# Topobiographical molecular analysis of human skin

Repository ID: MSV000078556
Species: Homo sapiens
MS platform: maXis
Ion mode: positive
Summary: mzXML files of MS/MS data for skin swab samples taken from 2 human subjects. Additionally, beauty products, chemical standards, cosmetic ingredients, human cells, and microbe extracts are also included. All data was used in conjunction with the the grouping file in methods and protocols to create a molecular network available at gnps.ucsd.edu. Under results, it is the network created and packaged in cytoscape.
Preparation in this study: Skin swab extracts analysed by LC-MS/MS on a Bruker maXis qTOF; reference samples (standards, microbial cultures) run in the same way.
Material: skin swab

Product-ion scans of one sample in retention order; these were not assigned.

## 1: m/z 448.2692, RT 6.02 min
m/z	INTENSITY
446.263	61
390.078	61
262.179	75
253.138	66
235.133	59
221.135	61
199.127	61
188.035	59
164.078	167
163.075	1000
150.062	185
149.060	488
133.082	82
105.034	406

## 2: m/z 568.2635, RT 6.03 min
m/z	INTENSITY
551.192	21
385.125	33
359.118	23
343.103	34
342.104	110
341.102	553
209.119	20
194.090	41
193.086	402
150.063	84
149.060	1000
106.036	30
105.033	194

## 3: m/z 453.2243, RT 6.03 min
m/z	INTENSITY
451.309	812
435.318	875
387.246	1000
304.196	542
292.160	584
254.145	604
233.188	625
210.112	542
145.101	521
144.081	979
123.036	521
121.063	854
118.077	688
106.039	542

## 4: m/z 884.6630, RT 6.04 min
m/z	INTENSITY
868.558	500
867.564	1000
587.247	611
573.227	574
365.135	463
207.146	592
193.049	463
176.107	463
169.104	556
149.099	463
142.076	519
133.087	500
121.068	481
103.077	556

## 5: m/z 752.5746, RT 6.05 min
m/z	INTENSITY
736.492	609
735.476	978
411.123	870
385.704	631
311.213	565
245.136	652
233.191	870
222.141	565
221.148	717
215.124	587
211.102	565
167.086	609
121.066	957
105.032	1000

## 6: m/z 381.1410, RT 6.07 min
m/z	INTENSITY
328.058	165
317.013	132
315.998	120
310.050	491
297.987	168
271.153	114
253.010	129
252.007	165
233.997	99
181.971	123
163.075	554
152.063	102
106.038	210
105.034	1000

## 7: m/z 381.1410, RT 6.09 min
m/z	INTENSITY
334.016	129
328.063	110
317.004	121
315.999	268
311.055	125
310.050	614
297.993	173
270.013	261
252.005	250
227.010	99
164.077	246
163.076	511
106.037	213
105.034	1000

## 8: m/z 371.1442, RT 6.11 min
m/z	INTENSITY
369.113	54
311.064	48
310.099	70
309.094	70
295.024	42
283.262	40
253.016	50
242.000	47
210.993	60
165.079	48
164.079	131
163.075	727
106.037	87
105.034	1000

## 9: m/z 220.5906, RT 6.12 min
m/z	INTENSITY
218.069	296
217.062	63
215.019	109
210.069	109
209.099	61
209.065	1000
200.060	117
197.014	151
191.058	124
179.000	172
163.076	437
160.991	85
106.039	87
105.034	636

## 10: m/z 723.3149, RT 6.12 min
m/z	INTENSITY
384.114	49
383.109	111
382.113	343
381.111	1000
379.188	23
362.134	23
205.122	22

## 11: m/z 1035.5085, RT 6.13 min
m/z	INTENSITY
711.290	133
695.288	324
694.285	375
693.276	1000
423.173	117
405.161	125
388.159	168
387.154	156
369.141	219
367.151	152
351.129	336
163.079	148
124.115	113
105.036	293

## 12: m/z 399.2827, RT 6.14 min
m/z	INTENSITY
324.283	64
313.254	61
310.298	80
299.162	1000
271.218	75
221.123	64
201.076	66
200.075	219
199.075	673
163.074	416
143.009	169
119.090	75
105.035	150
101.098	61

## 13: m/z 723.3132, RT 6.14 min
m/z	INTENSITY
383.110	121
382.113	334
381.110	1000
362.133	33

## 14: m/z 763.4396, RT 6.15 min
m/z	INTENSITY
437.083	43
436.090	49
435.096	37
427.104	43
422.237	176
421.231	1000
417.082	41
366.138	58
365.134	168
321.142	65
221.057	42
163.070	40
160.990	36
146.983	88

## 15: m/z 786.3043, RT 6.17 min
m/z	INTENSITY
783.463	132
463.109	164
462.106	1000
445.100	219
444.100	775
442.068	96
365.135	122
323.063	141
313.270	109
227.125	90
197.013	119
163.075	116
160.989	93
105.035	219

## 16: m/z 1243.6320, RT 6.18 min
m/z	INTENSITY
1184.516	947
1183.522	737
1124.520	763
1124.499	461
1124.478	658
1123.497	882
1063.474	1000
1003.455	540
944.420	579
943.438	724
763.384	487
681.349	605
243.117	526
209.128	434

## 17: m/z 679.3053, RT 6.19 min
m/z	INTENSITY
367.140	32
366.139	250
365.136	1000
355.214	28
338.108	89
337.207	43
337.105	432

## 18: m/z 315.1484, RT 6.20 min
m/z	INTENSITY
279.237	52
277.076	52
263.240	52
245.220	83
235.085	52
183.141	52
179.177	71
151.114	69
150.060	107
149.059	1000
135.118	64
127.076	59
111.120	76
105.034	277

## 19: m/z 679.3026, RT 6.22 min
m/z	INTENSITY
425.259	21
367.138	72
366.139	199
365.136	1000
355.215	24
338.109	68
337.208	30
337.105	332
319.199	22

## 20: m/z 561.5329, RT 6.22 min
m/z	INTENSITY
558.346	617
543.474	936
525.470	787
464.287	596
389.195	596
365.125	787
321.176	575
307.263	681
135.116	596
134.107	596
131.088	553
129.070	808
101.066	575
95.086	1000

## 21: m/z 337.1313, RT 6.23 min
m/z	INTENSITY
335.126	1000
328.684	120
327.263	111
296.270	116
295.163	194
235.194	111
225.058	139
193.055	130
149.131	194
135.120	120
133.092	106
127.114	111
121.055	111
111.120	106

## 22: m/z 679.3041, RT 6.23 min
m/z	INTENSITY
367.141	33
366.139	208
365.137	1000
339.107	25
338.109	96
337.104	312

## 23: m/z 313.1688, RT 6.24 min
m/z	INTENSITY
281.257	79
280.244	93
253.243	97
241.113	79
205.088	86
151.148	90
150.062	117
149.060	1000
149.025	476
121.030	128
105.033	376
102.958	86
92.060	121
91.055	362

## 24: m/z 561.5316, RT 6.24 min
m/z	INTENSITY
559.389	667
559.350	923
558.336	769
435.351	1000
424.677	641
403.156	641
223.207	692
181.081	667
160.121	641
133.089	615
131.086	615
119.089	641
104.064	590
95.088	641

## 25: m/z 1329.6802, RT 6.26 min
m/z	INTENSITY
1326.607	519
1325.615	696
1271.529	835
1270.537	835
1269.552	1000
1211.530	494
1209.521	911
1150.514	747
1089.494	481
969.453	848
647.360	456
399.183	607
313.188	443
121.066	481

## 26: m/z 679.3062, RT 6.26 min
m/z	INTENSITY
676.304	23
367.143	35
366.139	311
365.136	1000
338.107	102
337.105	457
269.182	28
133.105	31

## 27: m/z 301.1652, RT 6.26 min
m/z	INTENSITY
297.060	955
283.218	489
274.170	533
268.149	533
263.238	533
246.090	489
245.224	1000
239.239	489
225.103	555
207.111	511
200.009	467
193.096	467
176.146	578
167.153	511

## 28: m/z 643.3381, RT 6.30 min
m/z	INTENSITY
381.121	31
367.140	71
366.138	231
365.136	1000
253.075	24
235.063	22
227.200	139

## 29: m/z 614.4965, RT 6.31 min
m/z	INTENSITY
599.425	41
598.424	82
597.419	282
403.306	58
359.280	42
338.108	187
337.105	819
301.145	76
228.204	152
227.201	1000
221.140	34
177.110	38
133.084	58
123.116	31

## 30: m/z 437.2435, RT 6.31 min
m/z	INTENSITY
435.280	455
435.185	494
316.147	650
315.082	494
307.137	546
297.065	662
296.679	533
296.169	585
279.056	507
271.084	714
265.072	507
261.045	507
235.062	1000
217.059	442

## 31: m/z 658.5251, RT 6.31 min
m/z	INTENSITY
656.489	125
643.452	121
641.442	444
416.120	125
398.112	335
381.123	364
380.098	166
365.134	141
297.069	128
271.088	147
253.077	121
228.203	294
227.200	1000
160.988	134

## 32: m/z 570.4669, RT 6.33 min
m/z	INTENSITY
568.848	34
568.350	34
567.218	83
554.400	121
553.396	402
359.285	46
279.160	62
271.227	50
229.211	37
228.203	187
227.201	1000
177.110	51
149.023	105
133.084	40

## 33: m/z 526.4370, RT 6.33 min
m/z	INTENSITY
524.420	37
511.374	28
510.369	80
509.368	315
491.362	32
361.679	27
265.160	35
229.200	35
228.203	296
227.201	1000
196.083	29
177.110	39
133.086	57
95.085	39

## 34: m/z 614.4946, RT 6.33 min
m/z	INTENSITY
598.441	58
597.418	172
596.401	58
425.302	58
338.108	266
337.105	1000
319.220	46
318.392	53
315.246	46
301.137	58
235.820	45
228.201	124
227.201	349
121.071	45

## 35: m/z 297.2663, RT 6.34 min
m/z	INTENSITY
280.235	116
279.233	687
251.238	93
233.224	82
209.156	95
170.126	90
169.123	1000
155.143	141
153.128	176
135.119	88
127.113	122
123.116	305
109.102	210
95.085	102

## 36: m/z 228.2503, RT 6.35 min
m/z	INTENSITY
204.118	274
195.169	274
195.116	1000
182.069	262
163.940	250
160.041	238
151.070	238
151.004	250
149.066	262
128.961	226
118.939	250
117.941	298
114.974	226
105.036	393

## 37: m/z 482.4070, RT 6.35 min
m/z	INTENSITY
465.344	279
463.364	74
463.277	93
451.330	77
444.103	105
398.234	77
375.200	77
355.093	74
271.232	77
228.206	111
227.201	1000
141.114	133
133.092	74
95.087	130

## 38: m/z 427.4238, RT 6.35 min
m/z	INTENSITY
395.232	41
352.232	33
326.329	47
325.329	239
324.328	1000
324.144	35
311.165	35
282.085	33
221.135	35
215.142	35
169.084	38
165.126	32
152.997	33
114.104	32

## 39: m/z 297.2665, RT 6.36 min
m/z	INTENSITY
280.236	202
279.231	623
261.221	112
251.235	123
209.153	94
170.126	122
169.123	1000
155.145	254
137.132	100
135.117	117
127.111	225
123.117	233
109.101	278
95.085	114

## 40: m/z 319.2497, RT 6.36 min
m/z	INTENSITY
317.162	657
313.079	714
303.237	571
278.115	600
257.057	600
247.236	600
228.054	600
152.074	600
151.096	1000
151.073	543
134.096	657
123.085	657
111.080	657
105.036	628

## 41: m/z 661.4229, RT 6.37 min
m/z	INTENSITY
519.309	128
366.141	289
365.136	1000
337.123	106
321.878	111
319.217	102
303.171	98
253.190	102
232.058	128
227.126	98
149.129	98
147.101	102
137.096	98
133.095	98

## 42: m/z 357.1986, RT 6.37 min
m/z	INTENSITY
355.279	42
299.210	40
296.308	50
227.130	37
178.091	61
177.090	211
164.080	63
163.076	1000
146.913	37
143.002	42
119.050	95
106.041	63
105.034	399
95.085	40

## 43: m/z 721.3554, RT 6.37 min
m/z	INTENSITY
707.496	66
665.430	45
420.725	51
381.103	92
380.156	292
379.153	1000
366.141	292
365.288	55
365.137	676
184.073	55
163.080	45
127.079	47
121.106	47
95.087	68

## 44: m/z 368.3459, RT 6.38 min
m/z	INTENSITY
366.139	755
365.136	88
351.308	52
350.306	82
327.197	35
308.262	71
307.261	150
275.194	41
183.139	40
151.112	68
131.074	37
106.087	1000
106.063	33
105.032	33

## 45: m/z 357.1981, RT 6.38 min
m/z	INTENSITY
338.338	72
323.260	35
281.701	33
255.139	31
215.066	35
178.094	37
177.092	252
176.997	31
164.079	108
163.076	1000
119.049	152
105.034	309
98.063	31
91.055	51

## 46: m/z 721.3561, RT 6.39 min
m/z	INTENSITY
706.491	69
705.480	108
596.402	58
452.551	58
421.229	71
381.158	60
381.115	67
380.155	372
379.153	1000
367.145	87
366.138	185
365.136	736
247.206	79
133.094	56

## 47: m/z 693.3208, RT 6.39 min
m/z	INTENSITY
691.373	74
691.326	74
690.472	169
655.460	76
575.706	71
381.156	71
380.157	264
379.152	1000
339.122	83
338.110	69
337.105	349
335.189	143
231.060	83
133.090	64

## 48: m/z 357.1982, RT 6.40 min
m/z	INTENSITY
355.282	107
355.227	71
279.231	57
257.115	46
178.094	59
177.090	469
169.221	41
163.076	1000
119.050	254
118.839	43
116.010	44
106.036	43
105.033	346
91.057	44

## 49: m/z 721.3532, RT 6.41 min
m/z	INTENSITY
719.327	69
705.475	299
579.376	74
567.308	74
381.158	82
381.106	196
380.156	362
379.152	1000
367.144	79
366.137	326
365.137	752
247.209	84
240.135	69
178.091	97

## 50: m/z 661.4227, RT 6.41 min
m/z	INTENSITY
567.360	43
554.238	43
421.276	48
407.335	52
379.149	47
367.144	60
366.141	281
365.137	1000
319.221	52
189.095	40
184.072	161
149.095	43
133.103	42
133.085	60

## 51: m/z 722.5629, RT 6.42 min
m/z	INTENSITY
706.475	130
705.476	202
579.341	122
382.111	100
381.110	125
380.157	463
379.152	1000
366.141	175
365.137	687
265.165	133
247.201	94
184.080	105
177.115	114
147.083	138

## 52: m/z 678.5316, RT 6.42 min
m/z	INTENSITY
663.452	38
662.456	79
661.448	123
625.462	39
380.160	111
379.153	213
366.139	238
365.136	1000
363.188	35
338.104	65
337.105	642
291.232	52
269.721	34
163.077	44

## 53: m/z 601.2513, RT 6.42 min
m/z	INTENSITY
593.919	216
431.676	202
427.263	209
423.364	276
422.365	246
365.135	1000
319.229	254
307.099	209
301.191	209
293.215	239
261.110	515
181.100	202
142.942	231
105.034	284

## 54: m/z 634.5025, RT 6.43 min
m/z	INTENSITY
631.426	90
618.433	154
617.435	344
491.283	82
371.218	93
341.209	159
338.106	231
337.105	1000
319.229	118
291.231	80
247.210	90
221.138	165
149.092	90
125.101	77

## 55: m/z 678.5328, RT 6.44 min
m/z	INTENSITY
662.465	89
661.449	97
661.386	51
380.152	65
379.152	92
366.140	230
365.135	1000
363.216	56
344.149	50
338.110	157
337.106	468
291.228	68
177.112	40
135.080	48

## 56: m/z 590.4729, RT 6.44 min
m/z	INTENSITY
575.421	139
574.407	378
573.402	1000
447.257	129
379.162	148
323.184	134
298.203	124
283.141	129
239.135	124
221.137	163
177.112	182
166.093	120
133.086	172
97.102	124

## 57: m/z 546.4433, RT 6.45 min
m/z	INTENSITY
530.378	112
529.373	1000
467.312	157
439.321	120
403.236	261
337.106	181
291.233	141
265.163	137
235.135	108
233.183	129
227.132	112
159.114	120
149.096	165
133.087	161

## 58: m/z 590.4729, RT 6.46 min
m/z	INTENSITY
574.404	530
573.399	1000
447.258	317
365.133	120
335.253	293
291.232	223
291.189	147
265.164	220
247.206	130
221.136	270
177.111	137
135.081	123
133.086	220
121.063	137

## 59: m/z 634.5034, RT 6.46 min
m/z	INTENSITY
632.464	152
630.928	147
619.436	162
618.428	411
617.423	1000
491.279	142
408.290	137
342.759	147
338.107	223
337.099	254
221.135	264
199.124	137
147.083	157
133.083	233

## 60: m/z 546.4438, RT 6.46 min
m/z	INTENSITY
531.378	108
530.377	203
529.372	1000
405.241	63
403.234	219
337.105	81
335.261	124
291.229	90
247.212	66
235.130	68
209.116	151
177.113	89
133.087	71
121.065	61
